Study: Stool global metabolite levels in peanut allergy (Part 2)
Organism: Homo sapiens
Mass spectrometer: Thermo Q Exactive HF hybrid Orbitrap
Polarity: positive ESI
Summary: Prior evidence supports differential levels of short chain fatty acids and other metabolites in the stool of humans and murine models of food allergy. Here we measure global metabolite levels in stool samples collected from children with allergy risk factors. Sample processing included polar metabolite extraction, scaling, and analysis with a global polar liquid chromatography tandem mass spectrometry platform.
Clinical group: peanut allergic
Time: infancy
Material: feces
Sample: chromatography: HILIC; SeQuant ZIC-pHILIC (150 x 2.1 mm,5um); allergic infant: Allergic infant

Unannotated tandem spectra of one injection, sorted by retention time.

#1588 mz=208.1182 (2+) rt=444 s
190.1077 999
172.0970 349
60.0452 343
148.0971 331
112.0761 254
95.0499 140
67.0551 113
113.0602 105
208.1183 103
130.0866 100
102.0555 99
162.0917 99
100.0762 57
166.1084 51
77.9344 48
78.7314 41
152.7743 39
216.5237 38
96.2135 38
82.0999 38
107.8675 36
78.6406 35
85.9233 34
75.3292 34
142.0868 32
75.2620 32
85.8734 32
82.1183 32

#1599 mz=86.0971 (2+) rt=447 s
86.0971 999
69.0704 80
77.8179 70
77.9392 67
77.7849 62
78.0371 62
81.5789 58
54.1246 57
81.3905 57
77.7591 57
89.2662 56
89.2869 50
64.4113 46
71.7080 46
51.6665 46
78.0023 44
71.6908 44
50.7094 42
70.1419 42
69.3656 39
77.9764 38

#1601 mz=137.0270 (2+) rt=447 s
110.0353 999
119.0355 843
55.0187 556
94.0405 518
73.0292 482
119.0165 237
82.0407 220
65.0064 217
55.0299 125
67.0299 68

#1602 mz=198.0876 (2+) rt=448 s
110.0717 999
152.0819 480
198.0868 409
156.0769 389
140.0343 324
112.0397 146
83.0610 142
180.0776 141
93.0453 102
95.0609 71
59.0500 31

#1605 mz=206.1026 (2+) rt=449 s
188.0919 999
206.1025 712
146.0813 601
142.0863 374
60.0453 310
164.0917 235
170.0810 128
83.0499 122
128.0706 109
56.0504 107
111.0444 105
90.0554 88
55.0551 86
129.0546 84
69.0342 84
82.0658 81
110.0609 75
100.0763 75
108.0448 67
101.0602 57
84.0451 46

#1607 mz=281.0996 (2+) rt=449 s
136.0620 999
162.0411 736
281.0991 345
119.0356 182
120.0659 147
137.0458 55

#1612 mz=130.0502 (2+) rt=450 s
84.0451 999
130.0501 218
56.0504 44

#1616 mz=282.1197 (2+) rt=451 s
150.0776 999
282.1209 249
133.0511 204
136.0619 49
137.0664 37
163.0453 36

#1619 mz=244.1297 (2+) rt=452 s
227.1027 999
116.0710 368
84.0451 351
70.0659 309
226.1194 207
200.1220 77
83.0611 75
141.0484 71
209.0926 63
181.0977 39
126.0248 36
56.0505 31

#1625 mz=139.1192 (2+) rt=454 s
92.1109 999
139.1191 57
81.0454 44

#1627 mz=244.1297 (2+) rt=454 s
227.1028 999
116.0710 317
84.0452 304
70.0660 259
226.1194 153
209.0929 90
181.0974 70

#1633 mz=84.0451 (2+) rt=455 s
84.0451 999
56.0504 402
96.2306 14
81.7684 13
77.9490 13
77.7870 12
86.3661 12
78.2236 12

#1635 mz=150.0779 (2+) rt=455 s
150.0776 999
109.0513 45
133.0511 44
119.0353 17
94.0404 12
82.0407 12

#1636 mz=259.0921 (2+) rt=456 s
130.0502 999
84.0452 463
85.0293 37
189.6363 35

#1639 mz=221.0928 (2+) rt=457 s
175.0868 999
130.0654 647
203.0817 458
132.0446 337
221.0925 311
158.0600 247
157.0765 197

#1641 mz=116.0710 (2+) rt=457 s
70.0660 999
116.0710 312

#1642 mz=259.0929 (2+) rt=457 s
130.0501 999
84.0451 433

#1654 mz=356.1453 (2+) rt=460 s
227.1026 999
70.0659 228
84.0451 215
116.0709 206
209.0919 50
181.0975 39

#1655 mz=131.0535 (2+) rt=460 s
85.0483 999
131.0536 284
84.0451 273

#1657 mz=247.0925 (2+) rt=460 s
247.0919 999
90.0556 215
157.0609 135
114.0666 132
115.0704 88
97.0290 71
85.0291 71
115.0395 65
111.0558 62
71.0134 26
69.0343 24
88.0401 22
133.0605 17
70.0297 17
115.0631 14
57.0342 12
87.0559 11
124.0868 8
229.0815 8

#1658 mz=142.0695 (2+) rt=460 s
124.0593 999
82.0487 320
142.0698 301
81.0454 212
96.0643 178
82.0427 63
95.0608 36
124.0390 30

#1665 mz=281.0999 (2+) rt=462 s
136.0619 999
162.0412 749
281.0995 360
119.0356 196
120.0659 166
263.1319 71
137.0459 66
152.0323 64
74.0609 30

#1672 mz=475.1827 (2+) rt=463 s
249.0848 999
475.1831 283

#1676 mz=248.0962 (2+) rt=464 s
248.0950 999
90.0555 148
158.0645 88
91.0588 74
114.0665 67
85.0290 48
97.0289 42
112.0594 37
157.0608 36
164.0708 35
98.0320 29
115.0397 28
230.1042 28
116.0427 27
111.0560 26
86.0327 25
115.0700 22
69.0343 18
71.0135 17
152.0703 16
194.0809 16
212.0916 16
88.0401 14
86.0605 9
82.3678 9
116.0712 8
70.0296 8
75.5058 8

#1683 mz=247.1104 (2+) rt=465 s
90.0556 999
157.0610 579
85.0291 397
97.0290 356
111.0558 341
115.0393 264
114.0666 189
115.0703 122
71.0135 119
88.0400 105
133.0607 102
70.0297 100
69.0342 94
87.0560 90
115.0502 56
229.0814 50
57.0344 42

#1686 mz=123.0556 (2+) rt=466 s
81.0454 999
123.0556 920
95.0610 442
68.0503 47

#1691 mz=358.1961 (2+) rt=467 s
227.1027 999
132.1021 711
86.0971 343
70.0659 210
116.0710 196
84.0451 192
209.0925 50
358.1978 36
181.0972 31

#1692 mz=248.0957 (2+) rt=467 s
248.0953 999
90.0556 140
158.0648 81
91.0588 66
85.0290 48
114.0665 46
157.0609 42
97.0289 38
98.0323 37
112.0594 35
86.0325 32
116.0429 29
164.0707 28
115.0392 28
111.0558 25
71.0136 23
230.1055 18
88.0402 17
70.0297 15
69.0343 14
194.0812 13
86.0605 13
115.0703 13
70.0376 12
212.0916 12
116.0709 11
133.0608 6
134.0646 6

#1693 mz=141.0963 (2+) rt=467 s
123.0556 999
81.0454 483
95.0609 201

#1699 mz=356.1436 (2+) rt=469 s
227.1027 999
70.0659 230
116.0710 223
84.0451 213
209.0926 59
181.0976 40

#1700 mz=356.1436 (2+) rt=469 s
227.1028 999
70.0660 278
84.0451 257
116.0710 208
209.0923 54
181.0972 32

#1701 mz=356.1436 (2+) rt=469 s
227.1027 999
70.0660 260
84.0451 244
116.0709 231
209.0925 47
181.0974 36

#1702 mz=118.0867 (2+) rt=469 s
118.0867 999
58.0660 161
59.0738 143
72.0816 48

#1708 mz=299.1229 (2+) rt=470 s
264.0868 999
222.0762 797
239.1030 714
246.0761 333
299.1241 320
87.0448 317
221.0926 284
236.0918 164
194.0813 150
263.1030 133
178.0863 124
282.0972 98
108.0449 86
196.0975 75
148.0761 64
80.0504 61
281.1133 55
160.0762 50
150.0918 39
176.0710 38
120.0812 36

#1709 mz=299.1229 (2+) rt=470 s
264.0868 999
222.0762 782
239.1029 651
246.0763 346
87.0447 262
299.1239 260
221.0922 254
236.0919 189
194.0812 147
263.1032 114
178.0864 109
108.0447 94
282.0969 76
196.0974 73
80.0503 65
148.0758 65
281.1128 53
135.0555 52
160.0762 48
176.0710 36

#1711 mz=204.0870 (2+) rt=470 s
144.0657 999
85.0291 837
126.0553 559
97.0290 399
204.0868 365
60.0453 266
168.0658 249
186.0765 249
145.0497 193
156.0654 167
60.0817 119
98.0608 112
84.0452 93
80.0503 74
96.0450 67
70.0659 42
81.0342 35
57.0342 34
130.0501 33

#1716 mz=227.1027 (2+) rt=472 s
116.0710 999
227.1028 683
84.0451 628
70.0660 508
181.0973 158
209.0923 153
56.0504 59

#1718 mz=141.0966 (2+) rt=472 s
123.0557 999
81.0455 601
95.0610 270

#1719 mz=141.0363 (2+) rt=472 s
123.0556 999
81.0455 452
95.0610 209

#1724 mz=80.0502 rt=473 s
80.0503 999
53.0395 16

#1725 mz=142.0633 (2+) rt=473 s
124.0593 999
82.0487 345
96.0643 189
81.0455 177
82.0426 54
95.0609 40

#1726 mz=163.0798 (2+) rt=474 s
85.0484 999
117.0745 959
131.0537 535
84.0450 469
61.0293 442
85.0293 393
91.0396 348
163.0797 338
73.0292 216
116.0709 215
57.0537 198
56.0504 192
146.0528 180
145.0695 104
130.0503 91
97.0294 89
127.0584 39
103.0591 38
89.3576 38
69.0345 34
121.7760 33
86.0318 31
120.6903 30

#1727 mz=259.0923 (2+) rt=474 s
130.0501 999
84.0451 364

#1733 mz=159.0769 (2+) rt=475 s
70.0660 999
113.0714 663
116.0710 229
159.0755 177
114.0555 88
141.0664 35

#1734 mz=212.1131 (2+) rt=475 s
163.0603 999
91.0397 782
145.0497 689
85.0291 639
58.0660 460
72.0815 421
123.0114 367
61.0293 349
127.0394 306
164.0703 305
90.0921 288
97.0291 280
96.0449 141
88.0764 128
73.0293 124
69.0345 107
168.0697 106
59.0499 105
85.4772 84
194.0813 63

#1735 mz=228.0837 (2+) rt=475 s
228.0842 999
116.0710 170
117.0745 160
84.0450 159
70.0660 108
85.0484 95
71.0693 70
182.1006 58
210.0950 44
187.0573 18
77.9415 17
112.0511 15
128.0689 15
107.8754 11
93.5209 11
85.2513 11
81.4712 11
131.6537 10
84.0814 10
96.2243 10
78.0588 10
81.5476 10
78.0419 10
77.9656 10
85.3197 10
98.3232 10
78.1465 10
89.2250 9

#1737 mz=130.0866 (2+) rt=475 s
84.0451 999
84.0815 60
56.0505 45

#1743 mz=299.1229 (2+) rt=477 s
264.0868 999
222.0762 771
239.1028 701
299.1237 326
246.0766 308
221.0924 270
87.0448 227
236.0920 195
194.0813 162
178.0864 130
263.1025 122
196.0965 90
108.0447 85
282.0976 69
281.1127 67
80.0502 61
148.0760 57
167.0562 38
176.0706 36

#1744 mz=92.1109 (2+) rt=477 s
92.1109 999
74.0874 711
61.0653 249
81.4145 51
81.5837 48
85.1654 46
81.4825 45
89.1864 44
58.9329 43
85.1810 43
98.0929 42
77.9341 41
108.4314 38
81.5782 38
85.3358 38
77.9169 37
70.6919 37
71.5791 37
74.6555 36
75.5751 35
74.6428 35
86.3564 35
62.0731 35
77.9504 34
89.1996 34
89.2303 34
77.9459 33
77.9107 33

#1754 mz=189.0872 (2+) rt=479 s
130.0502 999
84.0451 612
172.0606 141
147.0766 70
129.0661 52
143.0816 41

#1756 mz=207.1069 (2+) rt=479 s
207.1060 999
189.0953 168
60.0453 85
165.0954 78
115.0588 74
73.0656 63
111.0637 61
130.0584 58
129.0742 33
147.0848 32
112.0478 32
114.0557 30
56.0505 29
61.0486 26
171.0844 25
84.0449 24
85.0488 23
129.0552 22
78.1870 22
98.3884 20
93.7578 20
72.0452 20
57.0538 20
74.8942 20
85.4976 19
121.7811 18
164.0920 18
89.4472 18
